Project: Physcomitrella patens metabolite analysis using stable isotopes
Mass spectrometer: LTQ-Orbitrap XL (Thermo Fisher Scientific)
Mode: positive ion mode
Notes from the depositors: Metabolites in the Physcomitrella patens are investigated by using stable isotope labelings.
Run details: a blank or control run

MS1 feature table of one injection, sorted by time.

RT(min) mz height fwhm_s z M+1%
6.62 205.003 2.3e4 26 - -
6.62 110.522 2.3e4 13 - -
6.62 216.946 1.9e4 32 - -
6.62 222.921 1.7e4 22 - -
6.62 277.061 1.6e4 77 - -
6.62 274.940 1.6e4 23 - -
6.62 126.955 1.5e4 24 - -
6.62 123.003 1.3e4 29 - -
6.62 135.479 1.3e4 19 - -
6.62 188.645 1.2e4 140 - -
6.62 252.407 1.2e4 18 - -
6.62 257.993 1.1e4 21 - -
6.62 238.430 1.1e4 13 - -
6.62 277.881 1.1e4 17 - -
6.62 578.692 1.0e4 23 - -
6.62 280.957 9.8e3 17 - -
6.62 213.997 9.7e3 21 - -
6.62 199.472 8.8e3 19 - -
6.62 320.936 8.6e3 17 - -
6.62 176.050 8.4e3 19 - -
6.62 121.008 8.3e3 23 - -
6.62 465.877 8.3e3 38 - -
6.62 578.597 8.2e3 32 - -
6.62 522.228 8.2e3 21 - -
6.62 180.974 7.8e3 15 - -
6.62 224.957 6.9e3 29 - -
6.62 113.958 6.8e3 25 - -
6.62 278.962 6.8e3 7 - -
6.62 578.910 6.5e3 19 - -
6.62 190.979 6.1e3 91 - -
6.65 104.512 6.0e4 28 1 14
6.65 318.907 5.8e4 23 - -
6.65 155.029 4.9e4 25 - -
6.65 228.933 3.9e4 26 2 23
6.65 225.951 3.8e4 40 - -
6.65 218.024 3.3e4 52 - -
6.65 148.958 2.9e4 17 - -
6.65 229.040 2.2e4 23 - -
6.65 172.965 2.1e4 19 - -
6.65 141.954 2.0e4 17 - -
6.65 112.956 2.0e4 23 - -
6.65 172.994 1.8e4 13 - -
6.65 294.937 1.8e4 35 - -
6.65 590.061 1.8e4 58 1 45
6.65 169.472 1.7e4 24 - -
6.65 234.977 1.7e4 47 - -
6.65 141.952 1.6e4 33 - -
6.65 172.958 1.6e4 21 - -
6.65 161.998 1.6e4 22 - -
6.65 173.003 1.4e4 13 - -
6.65 279.946 1.4e4 19 - -
6.65 480.833 1.3e4 17 - -
6.65 288.920 1.3e4 19 - -
6.65 223.980 1.3e4 17 - -
6.65 172.950 1.3e4 21 - -
6.65 182.040 1.2e4 23 - -
6.65 466.817 1.1e4 38 - -
6.65 224.012 1.1e4 65 - -
6.65 220.936 1.1e4 60 - -
6.65 289.043 1.1e4 88 - -
6.65 192.482 1.1e4 17 - -
6.65 212.951 1.1e4 9 - -
6.65 131.944 1.0e4 23 - -
6.65 188.651 1.0e4 42 - -
6.65 215.001 9.2e3 19 - -
6.65 190.983 9.1e3 21 - -
6.65 188.654 8.9e3 51 - -
6.65 172.953 8.8e3 19 - -
6.65 205.143 8.6e3 17 - -
6.65 230.019 8.4e3 19 - -
6.65 173.241 8.2e3 15 - -
6.65 245.071 8.1e3 25 - -
6.65 189.980 7.2e3 28 - -
6.65 137.987 6.7e3 17 - -
6.65 188.658 6.6e3 46 - -
6.65 465.858 6.5e3 13 - -
6.65 224.063 6.5e3 17 - -
6.65 106.534 5.5e3 36 - -
6.65 177.008 5.1e3 15 - -
6.65 153.490 4.9e3 25 - -
6.65 172.170 4.6e3 22 - -
6.68 214.007 4.7e4 23 - -
6.68 195.026 2.7e4 30 - -
6.68 172.963 2.6e4 17 - -
6.68 111.984 2.4e4 23 - -
6.68 173.974 2.3e4 21 - -
6.68 172.961 2.2e4 17 - -
6.68 273.066 2.0e4 47 - -
6.68 214.009 1.9e4 21 - -
6.68 243.019 1.5e4 70 - -
6.68 172.996 1.5e4 9 - -
6.68 190.991 1.3e4 17 - -
6.68 208.420 1.3e4 13 - -
6.68 172.996 1.3e4 19 - -
6.68 237.423 1.2e4 15 - -
6.68 266.908 1.2e4 19 - -
6.68 578.720 1.0e4 21 - -
6.68 281.385 9.8e3 19 - -
6.68 188.646 9.5e3 258 - -
6.68 392.815 9.2e3 31 - -
